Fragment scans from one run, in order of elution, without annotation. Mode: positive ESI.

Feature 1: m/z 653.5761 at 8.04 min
263.241 5
264.268 17
265.267 6
353.264 8
354.270 6
355.283 29
356.289 38
379.283 35
380.288 53
381.301 19
382.304 28
407.311 20
408.319 28
409.331 6
547.471 8
548.479 45
576.479 6
576.508 48
617.596 13
617.622 12
635.622 100
636.527 8

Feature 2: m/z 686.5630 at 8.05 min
221.084 5
279.159 5
293.235 4
311.237 5
326.989 4
341.023 16
341.305 65
342.014 9
343.015 10
355.073 9
356.072 4
357.066 14
385.277 8
391.281 19
401.988 3
402.988 3
429.091 8
430.099 10
431.089 29
651.532 31
669.545 20
686.572 100

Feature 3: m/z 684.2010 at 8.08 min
73.051 1
147.064 1
207.030 2
221.088 5
266.996 2
281.050 2
295.096 3
341.014 12
341.033 3
355.070 7
429.089 17
489.044 1
563.061 1
648.608 1
651.136 1
684.198 100

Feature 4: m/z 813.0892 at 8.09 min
184.073 6
266.284 3
284.295 7
302.305 3
614.619 5
632.631 75
633.635 4
650.641 100
651.648 8
794.677 9

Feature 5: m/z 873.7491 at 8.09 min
184.073 14
687.630 3
688.629 33
815.697 100

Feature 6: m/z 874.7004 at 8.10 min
184.073 9
689.642 47
816.646 100

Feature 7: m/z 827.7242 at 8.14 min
125.001 2
184.073 100
629.629 2
647.634 5
685.615 5
686.614 71
792.666 2
809.689 27
810.682 4
825.061 3

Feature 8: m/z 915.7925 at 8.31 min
184.073 3
264.268 5
632.637 12
633.634 10
648.628 6
651.640 2
710.604 3
732.598 9
794.685 24
795.685 19
795.719 6
810.680 8
812.680 5
812.708 11
813.699 18
814.718 2
828.662 2
850.687 3
856.568 3
856.592 5
857.686 17
915.784 100

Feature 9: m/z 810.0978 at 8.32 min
252.271 5
262.251 6
264.267 28
282.277 7
384.374 9
418.338 7
618.617 22
626.587 22
627.529 11
628.599 7
630.620 100
632.618 7
648.622 26
669.587 7
669.618 7
750.539 5
750.575 22
751.503 7
751.524 9
791.673 20
792.666 52
792.700 8

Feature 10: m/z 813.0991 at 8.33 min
252.268 4
264.268 32
282.279 5
368.387 2
602.622 4
614.622 24
616.637 4
632.632 72
633.637 4
650.644 11
794.683 100
795.685 10

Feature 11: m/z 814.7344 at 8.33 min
184.073 16
185.076 2
264.268 10
265.272 10
266.274 4
615.623 4
616.627 11
632.631 6
633.635 12
634.638 37
651.642 2
652.651 7
673.608 3
795.685 3
796.690 100

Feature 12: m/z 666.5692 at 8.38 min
252.261 11
263.230 12
264.269 16
311.295 35
339.284 11
341.299 13
342.301 21
343.305 8
367.272 6
369.299 17
393.300 28
409.333 8
575.494 17
610.401 5
618.606 7
618.641 5
630.621 31
631.531 12
631.561 13
648.632 100
649.539 7
666.578 98

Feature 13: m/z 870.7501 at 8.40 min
59.063 4
184.073 3
264.268 4
614.621 5
632.630 18
650.639 3
794.682 41
812.691 13
867.965 2
870.741 100

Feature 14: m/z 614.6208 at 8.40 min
264.269 70
313.274 30
327.289 4
341.305 29
579.529 70
597.547 4
612.662 2
614.619 100

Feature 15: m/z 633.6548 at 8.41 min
252.268 10
253.273 8
264.269 100
265.272 80
282.279 15
283.282 11
368.394 2
369.390 3
603.627 10
615.625 45
631.626 4

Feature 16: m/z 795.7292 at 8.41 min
252.268 9
264.269 100
265.272 65
282.279 11
603.624 12
614.624 17
615.626 94
617.640 26
632.631 8
633.636 47
793.154 11

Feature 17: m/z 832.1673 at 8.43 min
184.074 64
185.076 10
284.295 3
384.390 2
632.630 2
633.633 3
634.640 3
650.651 12
651.647 67
652.671 3
668.647 18
669.655 100
670.664 11
796.693 2
813.691 2
814.693 4
830.646 5
832.168 30

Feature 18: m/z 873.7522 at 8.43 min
184.073 15
688.629 7
797.689 3
815.698 100
856.719 3
873.743 56

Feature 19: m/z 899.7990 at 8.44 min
88.114 3
184.074 6
252.268 1
264.268 3
614.608 2
614.630 3
632.632 11
650.658 2
714.620 1
714.651 5
780.615 1
794.689 34
794.734 4
812.696 15
816.729 1
823.727 2
839.657 4
839.692 8
841.646 2
841.715 34
896.869 1
899.793 100

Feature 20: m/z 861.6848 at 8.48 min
184.074 2
574.492 1
646.644 2
654.670 1
661.613 1
662.612 6
663.646 1
664.653 3
675.611 1
675.635 1
676.629 16
682.676 1
802.628 1
802.683 1
803.669 17
815.692 1
816.723 1
826.702 14
844.712 10
861.691 100

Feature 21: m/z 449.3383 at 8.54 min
59.064 45
159.110 1
206.039 1
410.344 2
419.336 2
428.347 2
428.837 10
449.342 100

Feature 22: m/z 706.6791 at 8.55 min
184.074 4
245.225 2
263.237 5
265.250 3
407.316 81
409.332 100
421.334 2
435.346 37
573.484 42
599.584 2
601.518 97
671.559 2
689.570 19

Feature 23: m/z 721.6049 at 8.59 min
59.063 9
184.076 4
282.281 3
283.285 5
285.292 1
342.306 1
580.534 5
580.560 1
606.546 17
606.582 3
703.730 1
704.537 1
721.600 100

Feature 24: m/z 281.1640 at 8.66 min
121.029 3
122.032 5
123.034 4
149.024 52
150.028 78
151.029 100
205.086 3
206.090 7
207.091 18
281.166 22

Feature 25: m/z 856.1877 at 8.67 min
184.073 23
264.267 4
292.298 3
658.646 17
660.664 2
661.614 3
676.663 24
683.602 5
684.598 5
694.679 2
714.642 6
807.589 9
808.593 7
838.710 82
844.678 100
845.681 91

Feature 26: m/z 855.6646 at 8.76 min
184.074 11
683.598 5
714.646 21
796.596 3
807.587 10
844.673 84
855.667 100

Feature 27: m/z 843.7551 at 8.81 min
184.073 100
185.077 5
264.269 5
265.273 5
645.660 6
661.668 6
662.672 9
663.674 19
702.646 11
825.725 80

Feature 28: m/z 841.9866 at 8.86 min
184.073 7
264.268 12
265.272 7
643.657 12
660.665 5
661.668 36
679.678 5
823.720 100

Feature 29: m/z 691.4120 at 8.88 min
301.140 39
409.334 2
413.267 100
576.499 11
691.414 37

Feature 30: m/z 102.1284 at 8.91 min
58.067 4
60.047 100
60.084 20
74.100 3
84.081 3
102.128 74

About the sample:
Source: Mus musculus
Sample: strain: C57BL/6; material: sciatic nerve; time: 24 weeks of age; treatment: high-fat diet plus streptozotocin
Study: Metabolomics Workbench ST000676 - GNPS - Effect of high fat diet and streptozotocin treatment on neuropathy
